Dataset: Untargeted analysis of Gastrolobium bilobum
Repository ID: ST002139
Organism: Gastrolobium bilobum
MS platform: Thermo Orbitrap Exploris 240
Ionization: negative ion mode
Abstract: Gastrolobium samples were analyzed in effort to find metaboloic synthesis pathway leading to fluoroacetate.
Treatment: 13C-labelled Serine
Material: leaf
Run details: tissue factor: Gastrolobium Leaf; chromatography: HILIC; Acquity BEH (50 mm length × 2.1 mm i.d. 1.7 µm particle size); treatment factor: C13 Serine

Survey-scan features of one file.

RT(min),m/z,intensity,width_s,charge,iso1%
2.01,68.9959,8.8e4,2,-,-
2.01,142.8967,5.0e4,5,-,-
2.01,146.9660,2.7e5,3,-,-
2.02,89.0244,5.7e5,1,-,-
2.02,210.0079,5.0e4,1,-,-
2.02,435.8940,1.1e5,4,-,-
2.02,243.0180,2.4e5,1,-,-
2.02,311.0055,1.9e5,1,-,-
2.02,368.9077,5.1e4,6,-,-
2.02,397.0964,3.8e5,1,1,9
2.02,346.0989,2.9e5,1,-,-
2.03,302.0730,3.8e5,1,-,-
2.03,353.0701,3.6e5,1,-,-
2.03,283.1035,3.3e5,1,-,-
2.03,275.0540,3.1e5,1,1,8
2.03,285.0828,1.7e5,1,-,-
2.03,319.0802,1.5e5,1,-,-
2.03,389.1301,1.1e5,1,-,-
2.03,174.0772,7.0e4,1,-,-
2.03,321.0776,7.0e4,1,-,-
2.03,345.1039,1.0e5,1,-,-
2.03,331.9690,5.8e4,1,-,-
2.03,131.0350,5.1e4,2,-,-
2.03,88.0041,5.0e4,1,-,-
2.03,327.1298,4.0e5,1,1,15
2.03,402.1618,3.6e5,1,-,-
2.03,322.0133,2.7e5,1,-,-
2.03,390.1250,1.4e5,1,-,-
2.03,215.9494,1.0e5,1,-,-
2.03,353.9507,7.9e4,1,-,-
2.03,290.0860,6.4e4,1,-,-
2.03,227.0539,6.0e4,2,-,-
2.03,305.0126,5.1e4,2,-,-
2.03,258.9790,4.7e5,1,1,10
2.03,163.0612,3.2e5,1,-,-
2.03,446.1879,2.9e5,1,1,23
2.03,441.1225,1.9e5,1,-,-
2.03,302.0471,1.7e5,1,-,-
2.03,135.0299,1.6e5,2,-,-
2.03,390.0008,1.4e5,1,-,-
2.03,431.1408,1.4e5,1,-,-
2.03,233.9363,1.3e5,1,-,-
2.03,310.0780,1.3e5,1,-,-
2.03,246.0594,1.3e5,1,-,-
2.03,363.1062,1.2e5,1,-,-
2.03,68.9958,1.1e5,1,-,-
2.03,327.0786,1.0e5,1,-,-
2.03,312.1301,9.4e4,1,-,-
2.03,217.9758,8.8e4,1,-,-
2.03,519.1929,8.7e4,1,-,-
2.03,337.0340,8.3e4,1,-,-
2.03,433.1564,7.6e4,1,-,-
2.03,326.9668,7.4e4,1,-,-
2.03,304.9846,7.3e4,1,-,-
2.03,395.0661,7.0e4,1,-,-
2.03,291.9361,6.8e4,1,-,-
2.03,217.9472,6.2e4,1,-,-
2.03,263.9812,5.9e4,2,-,-
2.03,256.0857,5.4e4,1,-,-
2.03,216.0345,5.4e4,1,-,-
2.03,186.9342,5.1e4,2,-,-
2.03,254.0258,5.1e5,1,1,8
2.03,304.0341,1.2e5,1,-,-
2.03,457.9880,8.6e4,1,-,-
2.03,388.1461,8.4e4,1,-,-
2.03,475.1667,7.8e4,1,-,-
2.03,173.0093,7.4e4,1,-,-
2.03,226.9964,7.2e4,1,-,-
2.03,166.9936,5.6e4,5,-,-
2.03,285.9632,5.3e4,1,-,-
2.04,332.0963,4.0e5,1,-,-
2.04,332.0841,5.7e4,1,-,-
2.04,269.0879,2.7e5,1,-,-
2.04,182.0571,5.3e4,1,-,-
2.04,294.0445,5.1e4,2,-,-
2.04,234.0232,8.1e4,5,-,-
2.04,461.1513,7.8e4,1,-,-
2.04,227.0593,7.8e4,3,-,-
2.04,91.0242,5.9e4,3,-,-
2.04,233.0279,4.9e4,2,-,-
2.04,93.0206,1.3e5,3,-,-
2.04,174.9561,5.4e4,5,-,-
2.05,239.0656,1.2e5,1,-,-
2.05,307.0525,7.7e4,1,-,-
2.05,217.0830,4.2e5,1,-,-
2.05,375.0393,5.9e4,1,-,-
2.05,116.0353,5.1e4,1,-,-
2.05,344.0402,3.3e5,1,1,20
2.05,319.0648,1.1e5,2,-,-
2.05,366.0223,6.0e4,1,-,-
2.05,68.9958,7.5e4,2,-,-
2.05,249.0147,6.9e4,2,-,-
2.05,250.0181,5.3e4,3,-,-
2.06,363.0910,8.7e4,2,-,-
2.06,191.0708,5.7e4,1,-,-
2.06,394.8906,1.6e5,2,-,-
2.06,184.9929,6.2e4,9,-,-
2.06,462.8785,5.0e4,2,-,-
2.06,225.0616,6.3e4,1,-,-
2.06,157.8719,5.4e4,1,-,-
2.06,327.0311,4.1e5,2,1,13
2.06,407.1066,5.2e4,1,-,-
2.06,349.0753,5.0e4,1,-,-
2.07,93.0078,4.8e5,4,-,-
2.07,395.0184,1.0e5,2,-,-
2.07,463.0059,6.6e4,2,-,-
2.07,365.0214,5.2e4,2,-,-
2.07,299.9192,4.1e5,9,-,-
2.07,320.0922,7.8e4,1,-,-
2.07,358.9684,5.6e4,2,-,-
2.07,254.0155,7.2e4,2,-,-
2.08,477.1463,1.7e5,1,-,-
2.08,491.1619,4.0e5,1,1,26
2.08,507.1569,3.3e5,1,1,25
2.08,447.1356,2.8e5,1,1,21
2.08,505.0989,2.7e5,1,1,21
2.08,59.2419,2.5e5,1,-,-
2.08,551.1830,2.3e5,1,1,21
2.08,521.1726,2.3e5,1,1,27
2.08,390.1240,1.9e5,1,-,-
2.08,523.0891,1.9e5,1,1,24
2.08,642.0347,1.2e5,1,-,-
2.08,50.5672,1.0e5,1,-,-
2.08,601.1597,9.9e4,1,-,-
2.08,305.0126,8.6e4,1,-,-
2.08,482.0370,7.9e4,1,-,-
2.08,431.1408,1.3e5,1,-,-
2.08,400.0919,1.3e5,1,1,26
2.08,550.0238,1.2e5,1,-,-
2.08,188.9419,1.1e5,1,-,-
2.08,441.0334,8.8e4,1,-,-
2.08,458.1114,7.1e4,1,-,-
2.08,519.1142,5.3e4,1,-,-
2.09,355.1246,1.5e5,1,-,-
2.09,509.0213,6.3e4,1,-,-
2.09,418.1202,4.0e5,1,1,19
2.09,469.1173,3.7e5,1,1,17
2.09,471.0759,6.1e4,1,-,-
2.09,346.9786,5.3e4,2,-,-
2.09,225.0615,1.1e5,2,-,-
2.09,68.9959,9.7e4,2,-,-
2.09,391.1013,8.7e4,1,-,-
2.09,435.8938,6.1e4,1,-,-
2.10,288.9546,1.7e5,2,-,-
2.10,395.0185,1.1e5,1,-,-
2.10,160.0615,9.2e4,1,-,-
2.10,384.9347,7.2e4,1,-,-
2.10,126.9050,5.6e4,1,-,-
2.10,93.0078,4.5e5,1,-,-
2.10,146.9660,1.4e5,1,-,-
2.10,290.9523,1.2e5,2,-,-
2.10,197.9632,8.0e4,1,-,-
2.10,189.0882,7.7e4,1,-,-
2.10,359.1197,2.6e5,1,1,21
2.10,427.1079,2.2e5,1,-,-
2.10,376.1097,2.1e5,1,-,-
2.10,290.9810,9.6e4,1,-,-
2.10,349.0906,8.7e4,1,-,-
2.10,365.0215,8.1e4,2,-,-
2.10,399.9715,7.6e4,4,-,-
2.10,363.0912,6.2e4,1,-,-
2.10,300.9201,6.0e4,6,-,-
2.10,319.0646,4.9e4,1,-,-
2.11,349.0239,1.1e5,1,-,-
2.11,349.0753,9.0e4,1,-,-
2.11,182.9994,6.4e4,1,-,-
2.11,281.0878,4.7e5,1,-,-
2.11,459.1832,8.4e4,1,-,-
2.11,91.0242,6.4e4,1,-,-
2.11,331.9956,4.5e5,1,1,16
2.11,359.1072,4.5e5,1,1,19
2.11,313.1133,4.2e5,1,-,-
2.11,381.1005,2.6e5,1,-,-
2.11,273.9787,2.4e5,2,-,-
2.11,289.0398,9.7e4,1,-,-
2.11,89.0244,4.8e5,9,-,-
2.11,127.0513,1.7e5,1,-,-
2.11,285.9898,1.4e5,1,-,-
2.11,291.1311,1.1e5,1,-,-
2.11,427.0940,1.1e5,1,-,-
2.11,203.1037,1.1e5,1,-,-
2.11,203.0205,7.6e4,1,-,-
2.11,449.0880,7.5e4,1,-,-
2.12,107.0453,4.8e5,0,-,-
2.12,281.0369,2.6e5,1,-,-
2.12,318.0807,1.9e5,1,-,-
2.12,275.0968,1.5e5,1,-,-
2.12,99.0088,7.3e4,3,-,-
2.12,547.1875,6.4e4,1,-,-
2.12,384.0876,6.0e4,1,-,-
2.12,343.0843,5.4e4,1,-,-
2.12,321.0909,2.2e5,1,-,-
2.12,293.9789,1.2e5,1,-,-
2.12,343.0984,1.1e5,1,-,-
2.12,272.0866,8.3e4,1,-,-
2.12,365.0727,5.5e4,1,-,-
2.12,135.0299,2.5e5,2,-,-
2.12,237.0800,2.3e5,1,-,-
2.12,234.0699,2.3e5,1,-,-
2.12,172.0228,1.8e5,1,-,-
2.12,291.0413,8.5e4,1,-,-
2.12,207.0511,8.3e4,2,-,-
2.12,345.0915,8.0e4,1,-,-
2.12,389.0931,7.9e4,1,-,-
2.12,142.9446,7.0e4,2,-,-
2.12,239.0654,6.7e4,2,-,-
2.12,288.0314,6.2e4,1,-,-
2.12,377.0568,6.1e4,1,-,-
2.13,105.0386,5.5e5,1,-,-
2.13,243.0346,4.9e5,1,-,-
2.13,106.0420,4.0e5,1,-,-
2.13,327.0934,2.8e5,1,-,-
2.13,311.0222,2.5e5,1,-,-
2.13,261.0810,1.1e5,1,-,-
2.13,161.0455,9.5e4,3,-,-
2.13,193.0353,8.5e4,5,-,-
2.13,126.9050,5.5e4,1,-,-
2.13,401.1299,5.1e5,1,-,-
2.13,357.1040,5.0e5,1,-,-
2.13,371.1196,3.3e5,1,-,-
2.13,341.1089,3.2e5,1,-,-
2.13,236.0775,3.0e5,1,-,-
2.13,249.9423,1.9e5,2,-,-
2.13,203.9366,1.3e5,5,-,-
2.13,267.9528,1.2e5,4,-,-
2.13,297.0824,5.8e4,1,-,-
2.13,408.8808,5.4e4,2,-,-
2.13,57.9833,4.9e4,2,-,-
2.13,209.0303,3.7e5,2,-,-
2.13,90.9999,3.4e5,1,-,-
2.13,390.8704,3.4e5,6,1,35
2.13,188.9417,3.2e5,2,-,-
2.13,355.0459,2.6e5,1,-,-
2.13,325.0777,1.9e5,1,-,-
2.13,143.9520,1.5e5,2,-,-
2.13,111.0088,1.3e5,2,-,-
2.13,571.1198,1.1e5,1,-,-
2.13,157.9313,1.1e5,3,-,-
2.13,118.0510,9.2e4,4,-,-
2.13,341.0650,9.2e4,1,-,-
2.13,374.0877,8.1e4,1,-,-
2.13,301.9484,4.0e5,1,-,-
2.13,238.0428,3.0e5,1,-,-
2.13,274.9725,2.2e5,1,-,-
2.13,175.9418,1.3e5,2,-,-
2.13,227.0548,1.3e5,6,-,-
2.13,385.0851,9.8e4,1,-,-
2.13,339.0368,7.7e4,1,-,-
2.13,448.0315,6.9e4,3,-,-
2.14,527.1564,3.8e5,1,-,-
2.14,355.1127,2.0e5,1,-,-
2.14,341.0951,1.9e5,1,-,-
2.14,289.0402,1.6e5,1,-,-
2.14,185.9474,1.4e5,4,-,-
2.14,309.0688,1.1e5,1,-,-
2.14,135.0188,9.9e4,2,-,-
2.14,89.0356,4.8e5,1,-,-
2.14,549.1387,3.5e5,1,1,21
2.14,173.0091,1.8e5,2,-,-
2.14,115.0150,1.5e5,1,-,-
2.14,227.0590,1.3e5,6,-,-
2.14,291.0696,1.1e5,1,-,-
2.14,141.9365,9.1e4,1,-,-
2.14,207.0334,8.8e4,1,-,-
2.14,425.0759,2.5e5,1,-,-
2.14,176.0444,2.0e5,1,-,-
2.14,158.0208,1.9e5,1,-,-
2.14,186.9342,1.6e5,2,-,-
2.14,72.0091,1.1e5,1,-,-
2.14,144.9235,7.7e4,1,-,-
2.14,129.9364,7.2e4,2,-,-
2.14,103.0037,6.8e4,1,-,-
2.14,192.0231,3.4e5,2,-,-
2.14,129.0194,3.4e5,3,-,-
2.14,438.1115,2.8e5,1,-,-
2.14,189.9404,9.5e4,4,-,-
2.14,273.0242,6.4e4,1,-,-
2.15,113.0356,4.5e5,1,-,-
2.15,307.1010,3.0e5,1,-,-
2.15,404.0277,1.6e5,1,-,-
2.15,493.0739,1.5e5,1,-,-
2.15,115.0037,1.3e5,2,-,-
2.15,483.1185,1.3e5,1,-,-
2.15,168.9710,6.8e4,2,-,-
2.15,117.0193,6.6e4,1,-,-
2.15,397.0703,1.9e5,1,-,-
2.15,297.0314,1.8e5,1,-,-
2.15,180.0594,1.6e5,1,-,-
2.15,114.0197,1.5e5,1,-,-
2.15,388.0215,1.1e5,2,-,-
2.15,345.0565,6.6e4,1,-,-
2.15,66.0098,5.1e4,1,-,-
2.15,269.9798,8.0e4,1,-,-
2.15,165.0449,7.4e4,2,-,-
2.15,353.0692,4.3e5,1,-,-
2.15,439.1172,3.0e5,1,-,-
2.15,363.0244,2.8e5,1,-,-
2.15,449.0725,1.2e5,1,-,-
2.15,301.0557,1.1e5,1,-,-
2.15,281.9860,9.5e4,1,-,-
2.15,416.0922,7.8e4,1,-,-
2.15,239.0652,7.6e4,1,-,-
2.15,507.1045,7.0e4,1,-,-
2.15,234.8322,5.4e4,1,-,-
2.15,473.1623,5.2e4,1,-,-
2.16,193.0601,5.5e5,3,1,8
2.16,149.0560,1.9e5,1,-,-
2.16,317.9797,1.3e5,1,-,-
2.16,116.9286,1.0e5,5,-,-
2.16,345.0916,2.9e5,1,-,-
2.16,267.0212,1.9e5,1,-,-
2.16,216.0239,1.9e5,1,-,-
2.16,421.0563,9.0e4,1,-,-
2.16,448.0314,5.6e4,2,-,-
2.16,68.0016,1.3e5,3,-,-
2.16,230.9711,9.1e4,3,-,-
2.17,300.0814,4.3e5,1,-,-
2.17,322.0634,1.6e5,1,-,-
2.17,306.0524,9.4e4,1,-,-
2.17,174.0884,2.0e5,1,-,-
2.17,401.1299,1.9e5,1,-,-
2.17,366.1518,1.5e5,1,-,-
2.17,231.0234,1.1e5,1,-,-
2.17,332.0187,1.1e5,1,-,-
2.17,128.9596,8.3e4,10,-,-
2.17,315.0811,5.6e5,1,1,10
2.17,128.0353,3.4e5,1,-,-
2.17,337.0631,2.9e5,1,-,-
2.17,286.9740,2.5e5,1,-,-
2.17,214.0333,2.5e5,1,-,-
2.17,454.1199,1.7e5,1,-,-
2.17,237.0617,1.6e5,6,-,-
2.17,102.0560,1.3e5,1,-,-
2.17,431.0920,1.2e5,1,-,-
2.17,344.0827,1.0e5,1,-,-
2.17,325.0777,1.0e5,1,-,-
2.17,359.0449,1.0e5,1,-,-
2.17,360.0913,2.0e5,1,-,-
2.17,231.9438,1.2e5,1,-,-
2.17,354.9610,7.3e4,1,-,-
2.17,408.8810,7.3e4,2,-,-
2.17,168.0280,5.7e4,1,-,-
2.17,369.0006,5.1e4,1,-,-
2.17,82.9719,4.9e4,5,-,-
2.18,236.0151,1.6e5,2,-,-
2.18,245.9711,1.3e5,1,-,-
2.18,189.9459,5.0e4,1,-,-
2.18,281.0617,4.9e4,1,-,-
2.18,215.0327,4.3e5,1,-,-
2.18,299.9191,3.6e5,8,-,-
2.18,242.0519,2.4e5,1,-,-
2.18,311.1096,1.9e5,1,-,-
2.18,414.0108,6.0e4,1,-,-
2.18,194.9885,5.4e4,3,-,-
2.18,390.0510,5.1e4,1,-,-
2.18,293.0491,2.5e5,1,-,-
2.18,217.0300,1.4e5,1,-,-
2.18,68.9958,1.1e5,2,-,-
2.18,335.0087,6.7e4,1,-,-
2.19,383.0844,2.2e5,4,-,-
2.19,273.9787,1.9e5,4,-,-
2.19,216.0238,1.3e5,1,-,-
2.19,234.8323,7.5e4,10,-,-
2.19,202.0730,5.8e4,2,-,-
2.19,399.9714,5.0e4,3,-,-
2.19,345.0917,1.7e5,2,-,-
2.19,204.0856,6.5e4,7,-,-
2.19,99.0088,5.7e4,2,-,-
2.19,277.0372,1.3e5,2,-,-
2.19,289.0400,6.8e4,1,-,-
2.19,379.0854,6.1e4,2,-,-
2.20,461.1512,3.4e5,1,-,-
2.20,132.9918,3.4e5,4,-,-
2.20,269.0879,1.3e5,1,-,-
2.20,332.0837,1.2e5,1,-,-
2.20,365.0215,6.3e4,4,-,-
2.20,533.1724,2.0e5,1,1,24
2.20,305.0647,5.9e4,1,-,-
2.20,387.1146,2.5e5,1,1,21
2.20,404.1044,1.5e5,1,-,-
2.20,288.9546,1.4e5,9,-,-
2.20,377.0856,8.7e4,1,-,-
2.20,182.9781,6.8e4,2,-,-
2.20,191.0664,1.4e5,1,-,-
2.20,212.9792,8.4e4,11,-,-
2.20,455.1020,8.4e4,1,-,-
2.20,146.0346,5.9e4,3,-,-
2.21,132.8679,6.0e5,4,-,-
2.21,547.1877,1.9e5,1,-,-
2.21,68.9959,1.1e5,2,-,-
2.21,401.1301,2.0e5,1,-,-
2.21,129.9758,7.2e4,2,-,-
2.21,469.1173,7.1e4,1,-,-
2.21,355.1248,5.6e4,1,-,-
2.21,418.1204,1.2e5,1,-,-
2.21,173.9262,8.9e4,9,-,-
2.21,331.0479,7.5e4,2,-,-
2.22,361.9819,1.2e5,1,-,-
2.22,476.1023,1.0e5,3,-,-
2.22,191.0672,1.0e5,1,-,-
